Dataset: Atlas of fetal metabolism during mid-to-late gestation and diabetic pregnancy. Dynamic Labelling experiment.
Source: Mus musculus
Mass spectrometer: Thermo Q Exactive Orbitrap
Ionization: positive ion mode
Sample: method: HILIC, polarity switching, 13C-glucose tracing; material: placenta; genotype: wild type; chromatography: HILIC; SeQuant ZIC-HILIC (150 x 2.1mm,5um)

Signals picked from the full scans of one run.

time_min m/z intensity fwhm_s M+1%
24.09 144.9273 2.9e3 27 -
24.09 192.1379 2.5e3 46 -
24.15 224.0913 3.2e3 50 -
24.15 227.0908 2.9e3 130 -
24.15 253.1540 2.3e3 40 -
24.20 112.1081 3.4e4 53 -
24.20 282.2055 4.0e3 60 -
24.20 235.1879 3.0e3 53 -
24.20 169.0720 2.9e3 86 -
24.26 126.0219 3.0e3 33 -
24.26 130.0651 2.7e3 66 -
24.31 461.9455 2.7e3 40 -
24.31 254.1743 2.7e3 36 -
24.37 327.3360 4.3e3 102 -
24.37 112.1234 3.8e3 36 -
24.37 284.1960 3.3e3 46 -
24.37 328.2011 3.2e3 83 -
24.37 158.0961 2.6e3 37 -
24.37 615.9881 2.5e3 20 -
24.37 174.1486 2.5e3 46 -
24.42 95.0859 9.0e4 17 -
24.42 209.1282 3.5e3 73 -
24.42 141.1384 3.2e3 86 -
24.42 309.1798 2.8e3 66 -
24.42 279.1005 2.7e3 63 -
24.48 109.1014 5.6e4 20 -
24.48 121.0284 3.3e3 50 -
24.53 239.1483 6.5e3 252 -
24.53 150.0911 3.1e3 60 -
24.53 295.1646 2.8e3 26 -
24.53 392.2863 2.8e3 46 -
24.53 250.9870 2.7e3 20 -
24.53 517.9024 2.5e3 56 -
24.59 315.2998 2.8e3 23 -
24.59 257.1640 2.7e3 26 -
24.59 319.2834 2.4e3 23 -
24.64 95.0859 9.4e4 20 -
24.64 144.9819 6.4e4 27 -
24.64 298.2733 3.8e3 30 -
24.64 224.0912 3.1e3 17 -
